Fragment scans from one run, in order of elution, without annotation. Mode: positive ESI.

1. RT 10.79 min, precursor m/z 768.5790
BEGIN PEAKS
(52.9288;94)
(80.9483;99)
(108.0874;120)
(115.1068;107)
(120.9701;110)
(124.9955;142)
(146.9846;248)
(164.0072;114)
(164.9252;96)
(175.1319;125)
(184.0747;999)
(195.0052;199)
(201.0973;109)
(203.1746;114)
(216.9238;97)
(230.9880;94)
(233.1745;125)
(235.0390;112)
(272.9153;94)
(300.1540;103)
(323.9480;97)
(347.0293;109)
(377.9518;110)
(388.8857;94)
(421.8589;96)
(441.3257;118)
(443.2572;94)
(449.2118;101)
(452.8595;94)
(577.5270;107)
(583.5608;116)
(586.5275;96)
(631.5562;96)
(710.5282;131)
(765.5268;96)
(766.5447;147)
END PEAKS

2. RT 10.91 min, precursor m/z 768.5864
BEGIN PEAKS
(86.1001;194)
(99.0803;126)
(117.0925;124)
(118.1100;115)
(121.1037;171)
(146.9851;245)
(147.0179;115)
(150.9706;137)
(157.1212;146)
(162.0456;126)
(184.0715;999)
(185.0784;198)
(195.0031;290)
(198.9720;119)
(208.8929;153)
(216.9208;248)
(226.9434;171)
(230.9852;155)
(233.1784;137)
(256.8250;115)
(312.9938;130)
(318.0751;126)
(329.9763;117)
(346.0970;137)
(361.2747;119)
(394.7925;115)
(401.2451;122)
(403.0390;119)
(478.8675;133)
(506.8938;128)
(508.3315;128)
(563.5304;137)
(574.3823;146)
(577.5223;166)
(707.4933;153)
(768.5865;128)
END PEAKS

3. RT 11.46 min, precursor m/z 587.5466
BEGIN PEAKS
(80.9519;172)
(87.9788;140)
(90.9779;147)
(96.9390;117)
(137.1291;160)
(158.9660;144)
(162.0506;110)
(162.9933;124)
(167.0048;115)
(174.9926;110)
(176.0671;147)
(177.0683;108)
(182.8953;119)
(184.8820;108)
(195.9689;119)
(216.9240;202)
(217.0678;149)
(219.0463;115)
(226.9543;277)
(242.9306;112)
(248.8815;137)
(255.0440;121)
(256.8217;133)
(258.9543;154)
(261.2787;112)
(270.8831;142)
(323.0185;112)
(343.7635;128)
(351.2230;119)
(353.9254;126)
(359.2183;128)
(369.1269;149)
(458.0142;110)
(472.1483;117)
(585.4932;115)
(587.5447;999)
END PEAKS

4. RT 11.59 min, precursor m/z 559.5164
BEGIN PEAKS
(80.9467;142)
(107.9655;132)
(127.1472;97)
(138.9048;145)
(158.9630;80)
(162.0506;138)
(163.0060;86)
(176.0671;84)
(177.0709;168)
(184.8874;149)
(193.0412;104)
(198.8429;112)
(206.8877;119)
(216.9167;123)
(217.0854;88)
(218.9228;160)
(219.9309;145)
(220.9599;108)
(226.9543;160)
(230.9820;86)
(242.8532;95)
(256.9269;125)
(261.1084;95)
(272.1245;82)
(288.9470;130)
(326.7881;108)
(357.1340;82)
(371.1577;110)
(375.8217;97)
(379.8713;127)
(394.1922;121)
(413.2758;84)
(500.3806;127)
(513.4671;112)
(557.3962;93)
(559.5162;999)
END PEAKS

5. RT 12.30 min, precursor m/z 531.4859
BEGIN PEAKS
(68.9969;119)
(90.9761;113)
(105.0341;106)
(117.0968;135)
(135.0061;219)
(150.0292;115)
(150.9315;106)
(158.9660;117)
(162.0507;82)
(176.0699;91)
(178.0617;82)
(196.8689;124)
(198.8598;119)
(210.0582;98)
(216.9215;98)
(226.9480;178)
(227.9558;109)
(242.9339;113)
(252.1539;117)
(258.0052;115)
(268.8585;113)
(271.9870;85)
(272.9517;111)
(279.2707;104)
(292.8395;80)
(302.0135;150)
(304.8322;98)
(325.1696;106)
(345.1362;85)
(350.9364;119)
(353.0660;104)
(388.1651;87)
(398.1333;98)
(483.0266;132)
(529.3636;91)
(531.4858;999)
END PEAKS

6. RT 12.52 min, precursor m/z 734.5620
BEGIN PEAKS
(80.9482;126)
(86.0962;181)
(102.9660;124)
(113.1359;138)
(117.0858;156)
(132.9661;138)
(158.9644;131)
(172.9941;126)
(177.1102;147)
(183.9745;161)
(184.0719;999)
(190.0173;296)
(206.1033;117)
(208.8859;138)
(215.9704;117)
(216.9275;154)
(226.9503;452)
(256.8212;170)
(270.9676;135)
(288.9430;142)
(294.9345;122)
(299.8264;124)
(301.2083;129)
(319.9437;172)
(329.0408;154)
(358.9839;122)
(391.1424;133)
(397.1491;124)
(399.9350;154)
(410.7126;149)
(413.0001;135)
(474.7902;138)
(496.3452;126)
(513.1012;140)
(528.8591;149)
(546.4575;145)
END PEAKS

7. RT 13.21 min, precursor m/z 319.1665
BEGIN PEAKS
(80.0691;64)
(112.0836;76)
(123.0783;61)
(124.0883;69)
(130.0939;85)
(145.0744;61)
(147.1216;77)
(148.0779;77)
(153.1104;57)
(161.0829;53)
(174.8376;61)
(187.1134;54)
(195.0878;54)
(203.8924;57)
(204.1223;90)
(213.1161;274)
(214.1108;75)
(215.0926;65)
(221.0960;82)
(222.0873;77)
(235.1002;69)
(236.1118;111)
(237.1127;190)
(238.1170;78)
(241.1772;58)
(246.0905;58)
(262.1096;98)
(263.1136;89)
(263.1491;61)
(278.1367;123)
(285.1347;62)
(287.1124;58)
(300.1922;71)
(304.1349;58)
(317.1434;61)
(319.1671;999)
END PEAKS

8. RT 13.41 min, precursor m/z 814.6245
BEGIN PEAKS
(75.9174;88)
(109.1025;95)
(120.8412;71)
(138.0513;82)
(146.0528;71)
(184.0728;999)
(184.1047;117)
(185.0778;184)
(208.0024;153)
(274.0890;71)
(282.2817;79)
(307.0399;93)
(339.2889;69)
(441.9651;84)
(479.3372;77)
(502.8022;135)
(551.2463;85)
(562.3068;71)
(587.6742;99)
(590.5740;69)
(591.5600;80)
(599.7593;72)
(600.7090;110)
(602.6400;74)
(605.5521;106)
(626.5756;82)
(630.5977;84)
(668.1308;84)
(702.2534;80)
(720.9404;87)
(751.5223;101)
(766.6001;91)
(792.6426;80)
(810.5029;80)
(812.6469;76)
(814.6345;96)
END PEAKS

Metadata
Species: Homo sapiens
Acquired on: maXis
Study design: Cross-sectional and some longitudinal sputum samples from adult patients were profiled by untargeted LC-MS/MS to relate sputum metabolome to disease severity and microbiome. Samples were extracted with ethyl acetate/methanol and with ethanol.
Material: mouth rinse
Method: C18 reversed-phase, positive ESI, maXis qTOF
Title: Cross Sectional CF Sputum Samples
